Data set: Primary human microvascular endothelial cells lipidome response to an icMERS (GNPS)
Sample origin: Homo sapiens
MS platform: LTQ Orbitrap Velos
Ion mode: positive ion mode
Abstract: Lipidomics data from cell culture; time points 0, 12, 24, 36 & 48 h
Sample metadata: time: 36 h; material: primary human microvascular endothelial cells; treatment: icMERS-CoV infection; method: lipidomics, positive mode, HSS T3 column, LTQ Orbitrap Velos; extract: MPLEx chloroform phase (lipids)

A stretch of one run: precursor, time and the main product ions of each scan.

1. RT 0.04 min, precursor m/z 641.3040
strong (>30%): 624.3307 339.9730 267.3302
medium (5-30%): 623.4873 622.2225 587.4076 249.2973 165.1259 137.0314
weak (<5%): 596.6381 423.4911 342.4175 338.9720

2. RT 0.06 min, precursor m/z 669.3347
strong (>30%): 652.2532 295.2478
medium (5-30%): 650.9189 649.8373 370.2008 339.9909 277.2842
weak (<5%): 252.9906

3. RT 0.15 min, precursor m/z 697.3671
strong (>30%): 680.4457 339.9945 323.2937
medium (5-30%): 689.9520 681.4161 679.3572 678.5348 669.0480 667.4443 634.6130 624.6322 599.4300 588.4561 512.4028 495.2855 481.2358 467.2094 459.9946 428.0969 406.9781 369.0317 323.9185 311.3789 305.3057 280.0274 264.2583 209.1783 198.0380

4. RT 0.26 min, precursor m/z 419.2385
strong (>30%): 402.1487 401.2690 378.2247 376.4255 374.4137 360.9854 356.4256 331.3277 286.3105
medium (5-30%): 391.4750 384.2342 383.2004 375.2126 363.3321 340.7953 321.0610 289.2458 211.0753 183.1185 165.1331 154.1619 153.2021 148.9184 142.9212 127.1093 115.0731 113.1250 109.0556

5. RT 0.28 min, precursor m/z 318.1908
strong (>30%): 301.1696
medium (5-30%): 300.1342 283.1893 276.8025 273.0991 258.8732 255.1935 251.1235 243.2082 242.2444 215.0862 213.1991 185.2338 169.1684 165.1590 156.9862 141.1107 136.8996 135.1192 126.9659 123.0944 115.0349 111.0408 108.9971 99.1322 97.0098 95.0636 83.1146

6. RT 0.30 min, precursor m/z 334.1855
strong (>30%): 317.0821 316.2031 289.0786 170.9746 157.1209 123.1471 99.0285 97.0829
medium (5-30%): 317.7195 299.2096 291.2421 274.2642 270.7180 260.1841 253.0785 234.0935 215.1317 178.9540 169.1218 166.9930 162.0853 155.0869 153.2024 149.0803 130.8985 113.0859 111.1424 100.9805

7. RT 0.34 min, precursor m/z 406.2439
strong (>30%): 389.3182 388.1346 361.2531 343.2575 276.1349
medium (5-30%): 378.4137 371.3390 362.2789 360.2963 359.3327 346.1165 332.3702 327.2861 325.3424 203.2297 187.1367 183.1739 171.2097 169.1979 167.0721 155.1901 151.1274 144.0139 125.1628 123.1224 115.0720 113.1395 99.1151

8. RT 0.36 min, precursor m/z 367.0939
strong (>30%): 340.0242 309.0247
medium (5-30%): 349.2903 331.2117 322.1735
weak (<5%): 322.9793

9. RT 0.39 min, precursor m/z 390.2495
strong (>30%): 373.3632 279.1405 148.9890
medium (5-30%): 374.3580 359.4344 347.3238 346.2771 328.2171 327.0036 303.2044 289.1728 277.9713 261.2743 167.1216 153.2009 112.1170
weak (<5%): 268.2338 244.1859 241.2747 226.2076 192.9734 163.1214

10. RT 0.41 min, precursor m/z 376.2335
strong (>30%): 359.1672 358.2649 341.2894 331.2326 313.1682 293.0613 246.1084 169.0857 99.1225
medium (5-30%): 330.0797 302.2729 300.9472 299.1787 295.1406 294.0794 270.9217 219.0729 209.1749 197.0228 195.2276 179.1590 157.0987 125.0776 123.0400 121.1481 113.0877 111.0224 97.1283

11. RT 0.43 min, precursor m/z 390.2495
strong (>30%): 373.2545 372.2309 345.2473 327.2255 306.2451 169.1963 154.9257
medium (5-30%): 375.3668 355.2480 330.2452 316.1401 309.1407 295.3281 277.1754 270.1307 267.3018 260.2170 210.7765 203.2163 201.1808 171.1741 157.1208 141.1114 139.0743 123.1112 113.0770 111.0268 109.0954

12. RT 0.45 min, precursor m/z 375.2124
strong (>30%): 358.2368 357.1671 330.2038 317.1917 302.3387 293.2910 287.1362 270.2253 199.1343
medium (5-30%): 359.1479 347.3041 340.3984 339.6827 332.9777 331.9488 331.2136 329.2773 314.9655 313.3755 312.2275 295.1269 276.2131 275.1339 271.2631 243.2335 202.9163 169.1593 147.1140

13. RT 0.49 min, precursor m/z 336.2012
strong (>30%): 319.1332 318.1711 294.3375 273.2670 173.1077
medium (5-30%): 321.7483 317.1881 301.2258 291.2156 280.2985 276.2157 251.2898 247.9649 239.2068 221.9672 213.1995 204.1262 203.0255 200.1314 198.2079 189.2006 182.2172 155.1924 144.9480 141.0309 137.1193 125.1532 105.0835

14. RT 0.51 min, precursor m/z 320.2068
strong (>30%): 303.1595 302.2886
medium (5-30%): 296.8728 285.2071 278.9208 275.2273 262.8473 257.2301 250.1755 245.0974 241.1342 235.1764 221.0446 196.8959 185.1044 171.1416 169.1774 144.1373 143.0584 141.0448 139.0854 126.9776 123.0829 115.1267 111.0841 99.0879 97.0705 68.9772

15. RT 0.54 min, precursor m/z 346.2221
strong (>30%): 329.2770
medium (5-30%): 317.2032 311.3242 305.8311 304.7384 302.2053 301.2670 295.2534 283.2891 272.0321 271.2082 269.1025 265.1660 262.2812 249.0803 243.2217 227.0753 216.0784 196.2068 185.1931 171.0916 157.1470 146.1671 137.1304 132.9165 124.9778 96.1266
weak (<5%): 300.2166

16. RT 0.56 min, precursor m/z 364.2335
strong (>30%): 347.2169 346.1792 301.1967 169.1364 141.1063
medium (5-30%): 331.2247 328.3502 325.8596 320.9801 319.0150 307.2980 305.6836 282.9668 279.1420 276.2651 271.2249 266.2293 255.2592 251.2366 243.0881 234.2852 171.0377 156.9666 123.1279 121.0722 115.1132 113.0171 101.1352

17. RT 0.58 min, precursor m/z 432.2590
strong (>30%): 416.1772 415.2047 389.4538 388.1142 307.2130 289.1715
medium (5-30%): 398.3676 388.8385 387.4324 372.7690 370.2749 360.8020 359.2830 345.1189 325.0397 320.9582 312.9772 303.1141 293.2281 275.2655 263.0706 239.1563 191.1021 173.9241 171.2157 155.1910 149.0815 141.1746

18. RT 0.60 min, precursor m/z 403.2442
strong (>30%): 386.2023 385.2784 342.8834 320.9990 305.1058
medium (5-30%): 367.3477 365.0344 361.0914 359.0673 358.0262 357.2513 348.3427 347.3574 345.3613 343.9431 341.1564 340.1916 329.2775 322.0495 298.2008 289.8471 282.3365 272.2367 247.1098 217.2479 209.2251 157.1559 139.0480

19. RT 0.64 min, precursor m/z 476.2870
strong (>30%): 459.1250
medium (5-30%): 460.2508 449.2909 442.4203 441.6642 440.8871 435.0659 433.1195 432.2882 419.1391 418.0774 417.3876 414.3770 401.0298 373.3860 363.1685 358.8086 357.2965 347.2328 335.1729 312.3041 305.9549 291.2401 287.2554 252.1281 215.0610 197.1922 102.1410

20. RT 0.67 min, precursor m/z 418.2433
strong (>30%): 401.1514 400.0564 383.1199 373.0558
medium (5-30%): 401.8110 374.9245 374.0521 355.3311 348.7737 344.3738 343.1412 341.2274 337.2240 333.1511 332.2139 288.2590 287.1879 284.9867 277.1550 273.2583 253.2514 157.1363 141.1480 137.1646 125.0942 108.9564 99.0606 97.0981

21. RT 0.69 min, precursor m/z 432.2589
strong (>30%): 415.2155 387.1411
medium (5-30%): 413.9807 397.1534 389.1478 374.3813 373.1370 369.1373 355.2439 344.0680 323.0330 311.2234 302.1090 227.1852 171.1535 169.0164 125.0348 113.1178 111.0287 99.1073
weak (<5%): 381.1454 372.1847 351.2473 337.1306 329.2209 297.2339 267.3278 153.1206

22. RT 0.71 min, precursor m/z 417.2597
strong (>30%): 400.1231 399.0265 381.0901 356.9590
medium (5-30%): 400.9867 389.2127 382.2297 372.2343 361.1857 359.3533 354.1310 343.2474 329.2961 326.9863 319.1425 318.1648 301.0429 297.0963 285.1040 270.9102 255.8835 255.2455 226.9239 225.1346 219.2112 214.8936 127.0457 123.0379

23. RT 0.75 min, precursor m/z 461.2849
strong (>30%): 444.2542 443.0914 416.2035 321.1878 289.1971
medium (5-30%): 427.2736 419.1821 417.1501 415.3960 400.8322 399.0652 398.3356 389.0796 386.3174 380.2865 363.0845 356.1515 355.3227 354.3217 331.2170 315.1144 310.2959 307.0981 303.3214 295.1211 255.2034 181.0737 141.1602

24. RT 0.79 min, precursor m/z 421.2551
strong (>30%): 404.1973 403.1826 376.2429
medium (5-30%): 412.4778 405.1432 384.8851 377.0683 362.2478 361.0459 358.8427 358.2023 349.8058 338.8745 335.1987 333.0936 323.0978 321.3725 319.1327 291.2571 281.0115 267.2246 247.1806 224.1874 215.2550 161.1224 155.0029 123.0602 99.0241

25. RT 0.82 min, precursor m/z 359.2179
strong (>30%): 341.1570 314.3228 271.1409
medium (5-30%): 342.2204 318.9568 317.1258 315.2832 312.8139 303.1859 301.0147 298.8224 296.2954 285.0468 283.9380 279.0244 268.8583 255.2626 247.2619 243.1896 240.1664 230.8396 229.1115 227.2106 210.9041 177.1900 153.0355 135.0786 128.9229

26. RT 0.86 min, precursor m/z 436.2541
strong (>30%): 419.2959 418.4989 401.1642 391.2546 367.1604 362.3361 122.9913
medium (5-30%): 393.0977 385.3564 376.8788 375.9235 364.7138 350.9908 349.3651 341.0597 339.3008 338.0290 317.2245 279.0995 277.2444 248.0990 232.2281 205.1479 167.1870 137.0887 125.0274 113.1093 111.1411

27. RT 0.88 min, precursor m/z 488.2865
strong (>30%): 480.8873 472.3593 471.1888 444.5260 426.2798 416.0800 401.1676 245.2348
medium (5-30%): 454.4628 433.3205 429.1763 426.8937 412.3037 390.8960 385.3644 381.3270 377.0498 369.1788 367.2853 342.9445 337.2259 303.0349 299.0421 267.2431 251.1981 224.1460 209.1133 167.0862

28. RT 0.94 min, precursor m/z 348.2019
strong (>30%): 331.2082 330.1944 297.2652 113.0395
medium (5-30%): 313.2176 306.2119 305.2014 290.1072 285.3244 272.2347 257.3187 251.2678 245.0938 234.2498 233.1432 227.8326 207.0258 205.1925 187.2017 185.2119 169.1882 168.1898 155.2020 127.0208 124.0378 100.9958 99.0746 97.0967

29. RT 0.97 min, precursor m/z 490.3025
strong (>30%): 481.9553 474.1885 473.2283 431.0061 428.3059 392.9023 285.2842 169.0447
medium (5-30%): 482.8705 474.9717 463.0312 456.1747 447.0427 417.2797 407.2584 403.3916 387.3712 371.0245 361.2713 359.3405 339.3985 333.1540 329.3480 303.2826 232.0864 216.2171 140.1676 113.1046

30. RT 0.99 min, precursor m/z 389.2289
strong (>30%): 372.2726 371.1913
medium (5-30%): 358.1229 354.1238 353.0208 344.9419 344.1969 343.2803 331.1060 327.1045 326.1664 320.9665 317.0583 306.3695 283.0050 255.3036 237.2161 223.1313 221.1422 213.1102 177.9473 109.0830 107.1183
weak (<5%): 359.9518 312.2838 293.2463 217.1754 203.1568

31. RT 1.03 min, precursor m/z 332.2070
strong (>30%): 315.1597
medium (5-30%): 313.3096 297.0520 289.2771 287.2341 273.1377 269.2258 255.0980 235.0217 227.0895 126.9718 113.1364
weak (<5%): 290.2475 219.1732 155.1123 139.0012

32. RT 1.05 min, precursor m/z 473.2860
strong (>30%): 456.2330 417.2979
medium (5-30%): 466.8405 457.2328 455.2365 438.3269 428.4978 420.2943 414.8802 413.0192 410.3070 375.0832 361.3645 343.1700 342.2221 327.3403 325.2819 251.2280 207.2661 181.1934
weak (<5%): 386.4613 283.1631 121.1329

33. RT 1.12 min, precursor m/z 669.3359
strong (>30%): 652.1853 295.2842
medium (5-30%): 653.0982 650.9165 634.4337 621.2809 615.0706 609.0229 597.4373 589.2663 571.2006 539.3449 508.3262 507.3397 501.3898 483.3664 462.9988 451.1819 423.2520 398.8131 395.1757 365.1088 340.0543 273.8315 223.2042 217.1601 213.2257 209.0148

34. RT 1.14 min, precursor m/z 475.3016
strong (>30%): 458.1534 457.1090 430.5104 419.2812
medium (5-30%): 466.0438 440.2479 417.1028 415.0638 412.9117 399.3289 377.1669 360.6849 359.1373 356.3058 355.2261 354.2165 346.1811 322.1306 321.2949 313.2440 303.0413 298.2209 285.0881 268.0906 230.2021 197.2019 169.0351 111.1090

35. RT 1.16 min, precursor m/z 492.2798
strong (>30%): 476.2256 475.1310 457.3128
medium (5-30%): 482.2431 477.4085 466.0030 458.4084 448.5018 445.0929 435.3856 433.4957 419.2009 417.3472 405.0757 403.2875 395.1043 393.1592 361.3776 345.3035 337.0981 295.1705 287.1868 235.2638 225.2717 195.1607 190.1993 180.1450 123.0172

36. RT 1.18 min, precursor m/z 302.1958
strong (>30%): 285.1399
medium (5-30%): 284.1152 267.2084 266.2509 261.9395 257.8814 249.2156 239.9548 239.2392 227.0972 225.1312 223.1996 167.2003
weak (<5%): 261.0291 243.1552 227.9808 141.1253

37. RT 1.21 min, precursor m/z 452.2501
strong (>30%): 435.1101 434.1693
medium (5-30%): 425.1710 424.2739 418.2521 417.2985 409.1057 392.3109 386.9927 379.1353 378.3315 371.0659 364.3448 350.8394 331.0503 315.0263 276.2073 234.2452 229.0865 187.9733 156.9931 155.1068 125.0914 122.9975 115.1004 113.1179 99.0814 97.0895

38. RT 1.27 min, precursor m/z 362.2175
strong (>30%): 345.2447 344.3850 99.1153
medium (5-30%): 337.1101 327.1814 323.8361 317.9891 317.2113 311.2926 299.3732 291.0960 289.0628 288.1785 273.0244 271.0867 264.1299 259.2500 251.0301 232.2654 215.2282 201.0630 187.1988 157.1932 141.0479 131.1177 123.1338 115.1538 97.0225

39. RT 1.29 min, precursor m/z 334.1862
strong (>30%): 316.9653 316.1316 299.1208 289.2708 169.0591 166.9165 115.0990 113.0545 101.1207 99.0612 97.0440
medium (5-30%): 298.2304 271.2545 265.1114 246.2595 243.0215 242.1852 231.2561 229.1370 215.1287 187.1518 179.1174 178.0919 171.1276 153.1302 139.1439 131.0751 126.0993

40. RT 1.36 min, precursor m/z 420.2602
strong (>30%): 403.1295 385.2902
medium (5-30%): 402.0270 384.3921 376.2551 375.3052 369.0751 357.3726 348.2294 343.2174 333.0726 332.1870 290.1220 275.1161 272.7255 243.8337 171.1066 169.1599 157.1509 141.0525 133.0938 125.1375 123.1411 115.0894 113.0893 109.0710 99.1079 97.0708

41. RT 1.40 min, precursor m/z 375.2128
strong (>30%): 358.3145 357.2527 270.3311
medium (5-30%): 359.1909 348.2724 347.3301 340.3167 331.7787 330.7155 329.4004 317.2553 315.1891 293.3635 287.0619 284.1705 279.1553 277.0589 275.0832 260.8523 255.1209 227.1724 221.2710 205.2391 201.1091 197.1325 156.1394 153.1342 138.9673

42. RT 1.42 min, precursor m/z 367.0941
strong (>30%): 340.0726 308.9977
medium (5-30%): 349.2136 331.3109 307.2321

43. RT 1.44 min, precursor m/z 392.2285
strong (>30%): 375.1643 374.2582 149.0880
medium (5-30%): 357.3177 351.0215 348.3832 347.1924 329.2952 325.2318 318.3337 311.1183 280.1392 279.1515 273.7438 271.9238 260.8854 237.1885 223.0876 197.1809 168.0971 167.2191 164.1712 157.1178 127.1602 125.1460 113.1307 101.1390 97.0492

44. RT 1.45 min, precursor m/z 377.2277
strong (>30%): 370.8138 358.0040 259.8558 219.0287 192.1921 129.1203 98.9424

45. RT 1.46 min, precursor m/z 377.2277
strong (>30%): 360.2457 359.0528
medium (5-30%): 361.2000 348.8033 342.1299 341.3073 333.9769 333.0516 332.3401 331.2007 319.2927 317.8689 317.1150 303.7638 283.3360 279.1726 267.0295 237.2161 234.1382 227.2549 190.9793 178.0846 158.0941 153.1833 99.0819
weak (<5%): 304.8645 273.1841 98.1191

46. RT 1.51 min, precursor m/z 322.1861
strong (>30%): 305.1564 304.2059 287.1621 271.2311 262.1354 97.0912
medium (5-30%): 297.0408 281.1750 278.0136 277.0965 269.2929 264.9970 262.9460 260.1548 258.9899 251.3076 239.1691 218.0199 213.0436 183.1156 179.2215 176.9742 166.9150 163.0403 157.1813 139.9919 111.0546 99.1312

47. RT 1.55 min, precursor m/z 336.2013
strong (>30%): 319.1606 318.1410 122.9169
medium (5-30%): 320.2495 309.9314 299.6737 290.9160 282.3493 276.9973 276.1308 269.2536 265.2257 252.2366 251.0859 245.2159 237.2922 213.1789 205.1036 204.2480 196.1590 190.9675 178.0807 140.1859 138.9818 115.1012 113.1270 97.1288 93.1180

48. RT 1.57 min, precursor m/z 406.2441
strong (>30%): 389.1611 388.1999 371.2368 343.2062 276.2343
medium (5-30%): 378.4201 374.1147 370.3143 361.2983 355.2247 346.1383 322.0634 319.1307 305.2919 304.0725 266.0995 187.0540 165.1345 157.1230 155.0213 153.1216 129.0936 125.0527 123.1064 121.1623 109.0346 99.1031 97.0645

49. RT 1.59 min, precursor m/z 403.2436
strong (>30%): 386.3080 385.3917
medium (5-30%): 387.4119 375.4147 373.1125 367.0009 359.1821 358.1750 357.2054 343.2409 340.3737 321.2148 312.3887 306.0730 299.1461 298.2129 297.1771 273.1762 272.2714 271.2408 248.0364 237.0598 219.1910 215.0567 198.1411 189.2115 115.1554 99.0579

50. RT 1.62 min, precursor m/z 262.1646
strong (>30%): 244.9873
medium (5-30%): 227.1547 202.9974 185.2154 151.1576 137.1208 136.1339 123.0920 113.0547 97.1223 73.1058
weak (<5%): 217.2387 187.0155

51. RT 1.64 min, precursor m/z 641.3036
strong (>30%): 624.4226 623.7259 340.0477 267.3202
medium (5-30%): 627.0717 625.0685 609.5193 607.3680 606.1690 605.1524 603.9781 593.3118 581.3885 579.5712 560.9119 543.2823 518.9281 510.5121 481.2077 453.3601 395.4806 378.1675 371.1514 355.2000 341.2383 331.1889 296.2128 209.1116
